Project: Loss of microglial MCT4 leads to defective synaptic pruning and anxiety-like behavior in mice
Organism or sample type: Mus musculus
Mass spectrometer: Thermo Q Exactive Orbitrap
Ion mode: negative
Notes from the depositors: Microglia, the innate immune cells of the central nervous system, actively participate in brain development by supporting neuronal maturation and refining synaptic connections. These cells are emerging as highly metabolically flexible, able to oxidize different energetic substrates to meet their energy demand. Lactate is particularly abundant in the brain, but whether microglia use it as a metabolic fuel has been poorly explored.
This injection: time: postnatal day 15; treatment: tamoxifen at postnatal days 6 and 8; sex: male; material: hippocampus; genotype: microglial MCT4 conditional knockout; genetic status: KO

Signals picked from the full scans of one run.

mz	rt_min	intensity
521.219	2.28	1.4e4
451.291	2.28	1.3e4
212.093	2.28	1.3e4
597.367	2.28	1.2e4
137.890	2.28	1.2e4
536.380	2.28	1.1e4
429.213	2.28	1.0e4
379.243	2.28	9.9e3
611.328	2.28	9.8e3
527.253	2.28	9.1e3
353.208	2.28	8.9e3
381.260	2.28	8.9e3
481.301	2.28	8.7e3
266.116	2.28	8.6e3
545.263	2.28	8.2e3
93.824	2.28	8.0e3
447.236	2.28	7.9e3
116.931	2.28	7.4e3
397.254	2.28	6.9e3
513.237	2.28	6.7e3
240.100	2.28	6.6e3
152.001	2.28	5.8e3
331.140	2.28	5.6e3
131.060	2.28	5.1e3
187.098	2.28	5.1e3
545.209	2.28	5.1e3
503.209	2.28	5.0e3
585.528	2.28	4.8e3
221.081	2.28	4.3e3
466.309	2.28	4.1e3
354.202	2.28	3.9e3
255.233	2.29	4.4e4
295.228	2.29	7.7e3
390.285	2.29	6.9e3
139.025	2.29	4.7e3
116.923	2.30	9.6e3
614.357	2.30	6.7e3
99.007	2.30	6.4e3
149.993	2.30	5.1e3
330.291	2.30	4.1e3
85.028	2.30	4.1e3
377.299	2.30	8.3e4
857.518	2.30	7.8e4
121.028	2.30	3.5e4
465.306	2.30	1.5e4
617.482	2.30	1.5e4
521.391	2.30	1.2e4
347.262	2.30	1.2e4
450.296	2.30	7.9e3
226.996	2.30	7.8e3
381.195	2.30	7.5e3
470.285	2.30	7.0e3
509.260	2.30	5.9e3
112.987	2.30	5.9e3
125.023	2.30	5.0e3
299.259	2.32	1.7e4
439.183	2.32	5.5e3
377.290	2.34	8.1e4
147.066	2.34	6.3e4
159.066	2.34	6.2e4
163.061	2.34	4.6e4
172.062	2.34	4.1e4
389.288	2.34	2.9e4
161.082	2.34	2.8e4
138.066	2.34	2.7e4
173.082	2.34	2.6e4
467.232	2.34	2.2e4
375.268	2.34	2.1e4
225.089	2.34	2.0e4
134.071	2.34	1.9e4
177.077	2.34	1.5e4
94.039	2.34	1.3e4
165.077	2.34	1.2e4
187.073	2.34	1.1e4
239.105	2.34	1.0e4
204.088	2.34	7.7e3
179.056	2.34	6.7e3
362.283	2.34	6.2e3
776.544	2.34	6.2e3
72.992	2.34	5.8e3
844.606	2.34	5.3e3
149.082	2.34	5.1e3
239.092	2.34	4.8e3
100.002	2.34	4.7e3
243.087	2.34	4.6e3
174.066	2.34	4.6e3
102.955	2.34	4.3e3
151.061	2.34	4.3e3
222.124	2.34	4.2e3
130.956	2.34	4.2e3
167.020	2.34	4.1e3
110.974	2.34	4.0e3
641.571	2.34	7.8e3
455.276	2.34	7.6e3
536.407	2.34	5.4e3
215.104	2.34	4.6e3
742.538	2.34	4.0e3
225.185	2.36	6.0e4
368.218	2.36	3.5e3
299.201	2.37	3.6e4
128.024	2.37	7.3e3
148.033	2.37	5.9e3
140.009	2.37	5.4e3
100.014	2.37	5.3e3
94.011	2.37	4.8e3
139.025	2.37	4.2e3
103.016	2.38	2.7e4
121.998	2.38	2.3e4
148.014	2.38	1.6e4
209.057	2.38	1.3e4
151.025	2.38	1.2e4
107.995	2.38	9.5e3
199.037	2.38	9.0e3
146.022	2.38	8.2e3
169.015	2.38	8.1e3
195.042	2.38	8.0e3
197.046	2.38	8.0e3
155.022	2.38	7.3e3
187.025	2.38	6.8e3
169.038	2.38	6.5e3
105.008	2.38	6.3e3
208.062	2.38	5.8e3
204.052	2.38	5.7e3
156.019	2.38	5.4e3
287.113	2.39	4.1e3
301.217	2.39	6.4e4
239.059	2.39	5.9e4
165.040	2.39	2.0e4
125.023	2.39	4.8e3
199.097	2.39	4.3e3
99.044	2.39	4.2e3
315.145	2.39	3.9e3
449.294	2.40	2.6e4
251.201	2.40	2.3e4
378.292	2.40	2.1e4
701.539	2.40	1.1e4
256.236	2.40	8.8e3
282.252	2.40	7.6e3
289.129	2.40	5.5e3
612.330	2.40	5.4e3
219.087	2.40	4.2e3
125.059	2.40	4.1e3
585.527	2.40	4.0e3
524.277	2.41	5.1e4
423.273	2.41	1.8e4
297.243	2.42	1.8e4
213.185	2.43	4.3e4
132.019	2.44	3.3e4
187.097	2.44	1.6e4
769.502	2.45	1.9e4
251.201	2.45	8.2e4
446.241	2.45	4.3e4
588.341	2.45	2.2e4
789.507	2.45	1.8e4
795.518	2.45	1.4e4
807.517	2.45	1.1e4
388.297	2.45	8.9e3
590.338	2.45	8.0e3
93.044	2.45	4.5e3
509.260	2.45	4.2e3
531.247	2.45	4.1e3
735.505	2.46	4.4e4
363.209	2.47	8.5e4
171.102	2.47	5.5e4
157.122	2.47	2.3e4
116.932	2.47	7.1e3
115.002	2.47	6.1e3
241.072	2.47	4.6e3
85.028	2.47	3.8e3
552.273	2.48	6.7e4
239.201	2.48	3.9e4
121.028	2.48	3.8e4
94.003	2.48	3.5e4
124.006	2.48	3.4e4
389.283	2.48	3.3e4
389.330	2.48	2.8e4
589.336	2.48	1.9e4
121.998	2.48	1.5e4
390.338	2.48	8.1e3
618.484	2.48	7.6e3
125.899	2.48	7.6e3
107.995	2.48	6.5e3
503.209	2.48	5.8e3
241.108	2.48	5.6e3
189.041	2.48	5.5e3
547.421	2.48	5.2e3
149.993	2.48	5.0e3
113.034	2.48	5.0e3
243.123	2.48	4.9e3
149.082	2.48	4.7e3
221.081	2.48	4.7e3
766.511	2.48	4.5e3
187.025	2.48	4.2e3
135.044	2.48	3.8e3
147.030	2.49	9.5e4
120.019	2.49	9.2e4
122.035	2.49	8.6e4
124.014	2.49	7.2e4
141.019	2.49	6.0e4
134.035	2.49	5.2e4
159.030	2.49	4.1e4
143.035	2.49	3.3e4
172.062	2.49	2.9e4
161.046	2.49	2.9e4
170.046	2.49	2.7e4
146.035	2.49	2.5e4
155.035	2.49	2.4e4
158.046	2.49	2.4e4
142.015	2.49	1.9e4
142.040	2.49	1.5e4
196.062	2.49	1.4e4
128.011	2.49	1.3e4
534.353	2.49	1.3e4
169.051	2.49	1.3e4
184.025	2.49	1.2e4
133.039	2.49	1.1e4
210.078	2.49	1.0e4
183.030	2.49	9.9e3
166.015	2.49	8.0e3
195.042	2.49	7.5e3
169.014	2.49	7.2e3
154.027	2.49	6.2e3
208.062	2.49	5.8e3
539.325	2.49	5.3e3
197.082	2.49	5.1e3
397.254	2.49	5.1e3
689.581	2.49	5.0e3
266.116	2.49	4.5e3
243.099	2.49	3.9e3
157.086	2.49	1.5e4
171.138	2.49	7.5e3
257.103	2.49	7.3e3
199.061	2.49	6.9e3
389.350	2.49	6.2e3
108.038	2.49	6.1e3
442.265	2.49	5.5e3
228.088	2.49	5.1e3
241.084	2.49	5.0e3
213.149	2.49	4.9e3
213.076	2.49	4.9e3
289.129	2.49	4.8e3
243.087	2.49	4.7e3
298.156	2.49	4.3e3
227.092	2.49	4.2e3
240.100	2.49	4.2e3
224.093	2.49	3.7e3
128.034	2.50	2.1e4
375.313	2.50	1.3e4
404.328	2.50	1.0e4
101.023	2.50	7.2e3
148.025	2.50	7.0e3
226.996	2.50	7.0e3
703.597	2.50	6.8e3
102.955	2.50	6.8e3
172.957	2.50	6.1e3
375.325	2.50	6.1e3
190.036	2.50	6.1e3
126.030	2.50	5.2e3
716.522	2.50	5.0e3
374.281	2.50	4.7e3
378.303	2.51	6.1e3
585.528	2.51	5.9e3
816.575	2.51	5.6e3
393.312	2.51	5.5e3
513.237	2.51	5.1e3
213.015	2.51	5.1e3
569.328	2.51	5.1e3
830.590	2.51	4.8e3
481.300	2.51	4.5e3
500.278	2.52	6.2e4
107.011	2.52	3.1e4
103.016	2.52	2.7e4
79.029	2.52	1.3e4
80.024	2.52	1.3e4
96.019	2.52	7.1e3
105.032	2.52	6.6e3
119.043	2.52	6.5e3
185.057	2.52	6.3e3
204.088	2.52	6.1e3
119.047	2.52	5.7e3
745.503	2.53	6.0e3
399.220	2.56	8.5e4
711.505	2.56	5.3e4
349.238	2.56	2.5e4
75.808	2.56	2.5e4
777.624	2.56	1.5e4
371.220	2.56	1.2e4
385.235	2.56	7.5e3
557.496	2.57	5.4e4
528.272	2.57	2.2e4
361.192	2.57	1.5e4
323.189	2.57	1.0e4
106.043	2.57	1.0e4
116.931	2.57	9.1e3
116.932	2.57	8.2e3
724.528	2.57	5.0e3
243.087	2.57	4.8e3
243.100	2.57	4.2e3
121.028	2.58	2.9e4
480.309	2.58	1.5e4
392.319	2.58	1.0e4
429.213	2.58	1.0e4
98.396	2.58	7.9e3
612.385	2.58	6.2e3
375.261	2.58	5.4e3
878.496	2.58	5.0e3
273.098	2.58	3.7e3
641.570	2.59	4.9e3
164.082	2.59	4.2e3
120.043	2.59	3.9e3
359.171	2.59	3.4e3
99.018	2.61	9.3e4
116.024	2.61	8.4e4
117.019	2.61	6.9e4
104.024	2.61	6.3e4
100.998	2.61	6.2e4
69.008	2.61	5.0e4
107.024	2.61	4.6e4
97.003	2.61	4.6e4
80.000	2.61	4.2e4
94.003	2.61	4.0e4
66.008	2.61	3.7e4
102.008	2.61	3.6e4
89.013	2.61	3.4e4
107.011	2.61	2.8e4
65.997	2.61	2.7e4
103.016	2.61	2.3e4
109.003	2.61	2.2e4
111.018	2.61	2.2e4
98.023	2.61	2.1e4
106.003	2.61	2.1e4
119.035	2.61	1.9e4
349.205	2.61	1.9e4
96.008	2.61	1.8e4
150.030	2.61	1.8e4
98.034	2.61	1.4e4
79.016	2.61	1.2e4
82.016	2.61	9.5e3
104.011	2.61	9.2e3
106.016	2.61	8.8e3
161.009	2.61	8.4e3
96.019	2.61	8.2e3
149.009	2.61	7.8e3
160.014	2.61	7.1e3
112.014	2.61	6.6e3
72.992	2.61	6.5e3
189.041	2.61	5.4e3
110.043	2.61	5.4e3
149.993	2.61	4.7e3
125.023	2.61	3.7e3
221.066	2.61	3.5e3
122.071	2.61	3.4e3
240.100	2.61	3.4e3
583.512	2.62	8.3e4
299.223	2.62	1.1e4
661.489	2.62	9.0e3
301.217	2.62	7.2e3
703.597	2.62	7.1e3
742.539	2.62	5.5e3
126.029	2.62	4.7e3
125.059	2.62	4.7e3
378.303	2.62	4.4e3
767.543	2.62	4.2e3
451.324	2.62	3.5e3
818.591	2.63	8.7e3
804.575	2.63	8.4e3
390.285	2.63	7.8e3
700.528	2.63	7.8e3
389.350	2.63	5.5e3
716.523	2.63	5.2e3
789.507	2.63	5.1e3
271.118	2.63	4.8e3
471.262	2.63	4.6e3
750.543	2.63	4.0e3
165.018	2.64	5.7e3
213.076	2.64	4.9e3
239.059	2.65	1.9e4
224.093	2.65	3.9e3
207.011	2.65	3.7e3
365.247	2.65	4.5e4
141.019	2.65	4.3e4
609.528	2.65	4.2e4
198.041	2.65	1.1e4
140.024	2.65	7.6e3
184.025	2.65	6.4e3
121.059	2.65	4.6e3
367.244	2.66	1.8e4
375.221	2.66	1.5e4
162.030	2.66	5.0e3
554.346	2.68	2.8e4
500.278	2.68	2.3e4
571.512	2.68	9.6e3
311.295	2.69	1.1e4
289.129	2.69	4.8e3
259.118	2.69	4.5e3
315.145	2.69	3.7e3
219.175	2.69	3.5e3
365.288	2.69	3.2e3
415.306	2.70	3.0e4
401.290	2.70	2.1e4
